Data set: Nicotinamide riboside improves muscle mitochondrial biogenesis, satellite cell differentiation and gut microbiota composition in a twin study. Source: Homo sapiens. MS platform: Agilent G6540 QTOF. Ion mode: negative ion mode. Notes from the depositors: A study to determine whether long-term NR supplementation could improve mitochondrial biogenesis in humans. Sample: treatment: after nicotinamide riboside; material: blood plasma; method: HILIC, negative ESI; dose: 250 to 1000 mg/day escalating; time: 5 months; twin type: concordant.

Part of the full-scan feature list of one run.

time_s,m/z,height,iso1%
148,292.991,9.0e2,-
148,336.991,8.4e2,-
148,412.987,8.0e2,-
148,470.996,1.0e3,-
148,737.000,1.0e3,-
148,530.999,1.0e3,-
148,348.997,1.0e3,-
148,404.996,9.7e2,-
148,484.997,9.6e2,-
148,460.994,9.4e2,-
148,430.996,9.3e2,-
148,598.993,8.6e2,-
148,645.002,8.4e2,-
149,418.993,1.1e3,-
149,502.996,1.1e3,-
149,302.988,1.0e3,-
149,346.995,1.0e3,-
149,338.999,9.7e2,-
149,492.996,9.4e2,-
149,394.990,9.0e2,-
149,609.006,8.6e2,-
149,560.997,8.4e2,-
149,801.006,8.2e2,-
150,544.999,1.1e3,-
150,565.000,1.0e3,-
150,496.997,9.8e2,-
150,630.993,9.6e2,-
150,743.005,9.5e2,-
150,398.996,9.5e2,-
150,823.005,8.5e2,-
150,813.006,8.4e2,-
150,240.989,8.1e2,-
150,626.995,8.1e2,-
150,580.999,1.1e3,-
150,1033.991,1.1e3,-
150,515.001,1.0e3,-
150,632.997,1.0e3,-
150,677.001,9.9e2,-
150,629.001,9.5e2,-
150,474.997,9.0e2,-
150,582.997,8.9e2,-
150,334.990,8.8e2,-
150,613.000,8.8e2,-
150,749.004,8.6e2,-
150,669.005,8.4e2,-
150,711.004,8.1e2,-
150,624.998,8.0e2,-
150,685.005,7.9e2,-
151,434.995,1.1e3,-
151,570.998,1.1e3,-
151,384.997,1.1e3,-
151,290.999,1.0e3,-
151,452.995,1.0e3,-
151,587.000,1.0e3,-
151,332.999,9.9e2,-
151,488.996,9.8e2,-
151,579.003,9.3e2,-
151,688.996,9.1e2,51
151,360.993,9.1e2,-
151,709.003,8.6e2,-
151,467.001,8.6e2,-
151,885.549,8.5e2,-
151,779.002,8.4e2,-
151,733.004,7.9e2,-
151,368.993,1.2e3,-
151,352.988,1.2e3,-
151,438.995,1.1e3,-
151,433.000,9.4e2,-
151,448.994,9.2e2,-
151,594.998,9.1e2,-
151,608.993,8.7e2,-
151,618.991,8.5e2,-
151,306.992,8.0e2,-
151,761.006,8.0e2,-
152,191.020,1.2e3,-
152,526.997,1.1e3,-
152,244.990,1.0e3,-
152,424.991,9.5e2,-
152,665.003,9.4e2,-
152,675.006,9.4e2,-
152,228.992,8.7e2,-
152,763.003,8.3e2,-
152,643.005,8.3e2,-
153,468.993,1.1e3,-
153,635.004,9.7e2,-
153,362.994,9.6e2,-
153,517.000,9.2e2,-
153,342.992,8.8e2,-
153,738.998,7.9e2,-
153,782.999,7.9e2,-
153,414.998,1.1e3,-
153,422.999,1.0e3,-
153,436.992,9.6e2,-
154,306.997,1.2e3,-
154,344.985,1.2e3,-
154,476.995,1.1e3,-
154,619.000,9.3e2,-
154,671.003,9.0e2,-
155,588.994,9.4e2,-
155,704.997,9.3e2,-
155,560.997,8.8e2,-
155,510.997,9.4e2,-
156,244.987,1.2e3,-
156,456.991,1.0e3,-
156,815.007,9.8e2,-
156,410.994,9.5e2,-
156,707.006,9.2e2,-
156,622.992,8.1e2,-
156,600.998,1.1e3,-
156,394.995,9.1e2,-
156,602.991,8.9e2,-
156,577.000,8.4e2,-
157,566.999,1.1e3,-
157,642.996,9.4e2,-
157,528.991,9.0e2,-
157,542.995,8.5e2,-
157,715.005,8.4e2,-
157,454.991,8.2e2,-
157,442.991,8.1e2,-
157,589.005,7.9e2,-
158,436.997,1.1e3,-
158,548.998,1.1e3,-
158,673.007,8.1e2,-
158,400.990,1.2e3,-
158,314.989,1.1e3,-
158,535.000,9.8e2,-
158,300.990,9.6e2,-
158,508.990,8.9e2,-
158,402.997,8.8e2,-
158,700.997,8.2e2,-
158,689.006,8.1e2,-
159,490.996,1.1e3,-
159,506.996,1.0e3,-
159,639.000,9.1e2,-
159,492.992,8.3e2,-
159,845.004,8.0e2,-
159,378.998,1.0e3,-
159,554.996,1.0e3,-
159,342.029,9.8e2,-
160,388.992,1.0e3,-
160,338.995,9.6e2,-
160,614.999,9.5e2,-
160,665.005,8.5e2,-
160,582.989,8.4e2,-
160,284.995,8.2e2,-
160,495.004,7.9e2,-
161,508.996,1.1e3,-
161,333.000,9.0e2,-
161,250.994,8.0e2,-
161,444.991,7.9e2,-
161,608.998,9.6e2,-
161,566.996,8.9e2,-
162,518.997,1.0e3,-
162,412.992,1.0e3,-
162,259.000,9.8e2,-
162,636.998,9.2e2,-
162,631.002,8.6e2,-
162,668.994,8.3e2,-
162,570.994,8.1e2,-
162,500.997,1.1e3,-
162,468.999,9.7e2,-
162,565.001,9.3e2,-
162,629.003,9.2e2,-
162,783.012,8.4e2,-
162,354.991,8.3e2,-
162,596.995,8.3e2,-
162,719.007,8.0e2,-
163,454.999,8.8e2,-
164,432.994,1.2e3,-
164,370.992,9.3e2,-
164,466.998,9.0e2,-
164,552.991,8.4e2,-
164,248.964,8.3e2,-
164,621.001,7.9e2,-
164,262.993,1.1e3,-
164,538.996,1.0e3,-
164,426.988,9.7e2,-
164,633.000,8.9e2,-
164,412.989,8.1e2,-
164,398.993,8.1e2,-
164,534.995,7.9e2,-
165,672.997,8.7e2,-
165,821.005,8.1e2,-
166,456.996,1.1e3,-
166,555.002,1.0e3,-
166,618.998,9.3e2,-
166,448.997,8.9e2,-
166,655.002,8.7e2,-
166,497.002,8.6e2,-
166,286.992,8.1e2,-
166,666.999,9.9e2,-
166,705.001,9.5e2,-
166,707.004,9.0e2,-
166,577.005,8.7e2,-
166,290.989,8.1e2,-
167,256.987,1.1e3,-
167,648.999,1.0e3,-
167,392.992,9.3e2,-
167,729.002,9.1e2,-
167,583.001,8.9e2,-
167,799.003,9.4e2,-
167,334.992,9.3e2,-
167,494.992,9.3e2,-
167,372.995,9.3e2,-
167,384.995,8.6e2,-
167,703.000,8.4e2,-
168,430.998,1.0e3,-
168,510.997,9.0e2,-
168,717.002,8.7e2,-
168,342.989,8.5e2,-
168,520.990,8.3e2,-
168,768.997,7.9e2,-
169,598.993,1.1e3,-
169,354.994,9.8e2,-
169,534.999,9.5e2,-
169,651.000,9.3e2,-
169,793.010,7.9e2,-
169,508.988,9.8e2,-
169,893.015,9.3e2,-
169,550.996,9.0e2,-
169,680.995,8.5e2,-
169,781.005,8.1e2,-
169,736.998,8.1e2,-
170,670.993,1.1e3,-
170,715.008,1.0e3,-
170,620.992,9.7e2,-
170,476.993,9.4e2,-
170,480.992,9.2e2,-
170,565.000,9.0e2,-
170,679.001,8.9e2,-
170,528.994,8.9e2,-
170,688.995,8.2e2,-
170,448.987,1.1e3,-
170,593.003,8.6e2,-
170,336.992,8.5e2,-
170,687.007,8.2e2,-
171,505.002,1.0e3,-
171,524.999,8.8e2,-
171,442.991,8.6e2,-
172,568.994,1.0e3,-
172,659.004,8.4e2,-
172,496.997,8.0e2,-
172,404.995,1.0e3,-
172,530.996,9.8e2,-
172,302.986,9.4e2,-
172,558.991,9.0e2,-
172,366.993,8.7e2,-
173,352.991,1.1e3,-
173,414.996,1.0e3,-
173,368.985,1.0e3,-
173,743.007,8.9e2,-
173,663.001,1.1e3,-
173,292.989,9.9e2,-
173,607.000,8.7e2,-
173,499.002,8.4e2,-
173,635.000,8.2e2,-
173,630.990,8.1e2,-
174,226.994,1.2e3,-
174,516.998,1.1e3,-
174,296.997,1.1e3,-
174,306.996,9.3e2,-
174,512.997,9.1e2,-
174,588.997,8.9e2,-
174,661.006,8.5e2,-
174,650.995,8.5e2,-
175,314.992,1.1e3,-
175,564.995,1.0e3,-
175,440.991,9.7e2,-
175,472.993,9.5e2,-
175,508.996,9.3e2,-
175,346.995,9.1e2,-
175,592.995,9.0e2,-
175,543.000,8.5e2,-
175,711.003,8.3e2,-
175,370.995,1.1e3,-
175,344.987,9.7e2,-
175,602.994,9.6e2,-
175,479.000,9.4e2,-
175,486.996,9.4e2,-
175,316.990,9.2e2,-
175,360.994,9.2e2,-
175,583.002,9.1e2,-
175,746.990,8.8e2,-
175,476.999,8.6e2,-
175,710.992,8.1e2,-
175,597.004,8.1e2,-
176,372.996,9.0e2,-
176,646.997,8.7e2,-
176,384.988,8.5e2,-
176,715.002,8.2e2,-
177,454.997,1.1e3,-
177,548.994,8.4e2,-
177,618.996,8.1e2,-
177,644.997,8.0e2,-
177,601.005,7.9e2,-
177,424.988,1.2e3,-
177,450.991,1.1e3,-
177,631.003,1.1e3,-
177,570.998,1.0e3,-
177,456.988,9.2e2,-
177,426.995,9.0e2,-
177,364.992,8.8e2,-
177,113.989,8.6e2,-
177,805.002,8.6e2,-
177,612.998,8.4e2,-
178,406.993,9.6e2,-
178,342.987,9.3e2,-
178,274.995,8.7e2,-
178,773.000,8.3e2,-
178,394.991,1.0e3,-
178,420.996,1.0e3,-
178,578.998,9.3e2,-
178,474.992,9.2e2,-
178,526.999,8.9e2,-
178,510.998,8.3e2,-
178,403.000,8.1e2,-
179,354.988,1.1e3,-
179,456.996,1.0e3,-
179,835.004,8.5e2,-
180,438.994,1.1e3,-
180,256.987,1.0e3,-
180,382.997,9.1e2,-
180,537.000,9.0e2,-
180,342.990,8.7e2,-
180,280.987,8.2e2,-
180,596.994,8.2e2,-
180,338.989,1.1e3,-
180,508.987,1.0e3,-
180,446.993,9.9e2,-
180,449.002,9.8e2,-
180,259.001,9.8e2,-
180,484.994,9.1e2,-
180,538.994,8.2e2,-
180,743.000,8.1e2,-
180,413.000,8.0e2,-
181,440.996,1.1e3,-
181,633.003,1.0e3,-
181,334.990,8.5e2,-
181,384.995,8.4e2,-
181,561.000,8.0e2,-
181,678.999,1.1e3,-
181,602.998,9.0e2,-
181,619.004,8.7e2,-
181,729.005,8.4e2,-
181,691.001,8.1e2,-
182,529.003,1.0e3,-
182,500.996,1.0e3,-
182,434.993,9.9e2,-
182,322.993,9.8e2,-
182,599.002,9.8e2,-
182,584.999,9.7e2,-
182,566.996,9.5e2,-
182,466.993,9.5e2,-
182,652.999,9.1e2,-
182,460.998,8.9e2,-
182,524.990,8.7e2,-
182,626.998,8.3e2,-
182,648.998,8.2e2,-
182,635.002,8.0e2,-
183,550.997,1.2e3,-
183,406.994,1.0e3,-
183,515.001,1.0e3,-
183,464.999,1.0e3,-
183,569.000,9.7e2,-
183,664.999,8.7e2,-
183,628.997,8.2e2,-
183,378.999,8.0e2,-
183,268.987,1.2e3,-
183,540.996,8.5e2,-
183,607.003,8.5e2,-
183,394.995,8.0e2,-
184,340.998,1.1e3,-
184,468.993,1.0e3,-
184,432.999,1.0e3,-
184,616.997,9.7e2,-
184,416.998,9.5e2,-
184,687.005,9.2e2,-
184,533.001,9.0e2,-
184,332.998,8.7e2,-
184,539.000,8.4e2,-
184,456.999,7.9e2,-
184,400.993,1.1e3,-
184,690.998,8.6e2,-
185,620.994,1.0e3,-
185,262.994,9.7e2,-
185,442.993,8.9e2,-
186,350.990,1.1e3,-
186,336.988,9.9e2,-
186,300.995,9.4e2,-
186,632.990,8.9e2,-
186,634.992,8.8e2,-
186,613.005,8.6e2,-
186,394.988,8.2e2,-
186,770.999,7.9e2,-
186,716.998,7.9e2,-
186,488.998,1.1e3,-
186,244.989,1.1e3,-
186,612.995,1.0e3,-
186,504.999,1.0e3,-
186,374.988,1.0e3,-
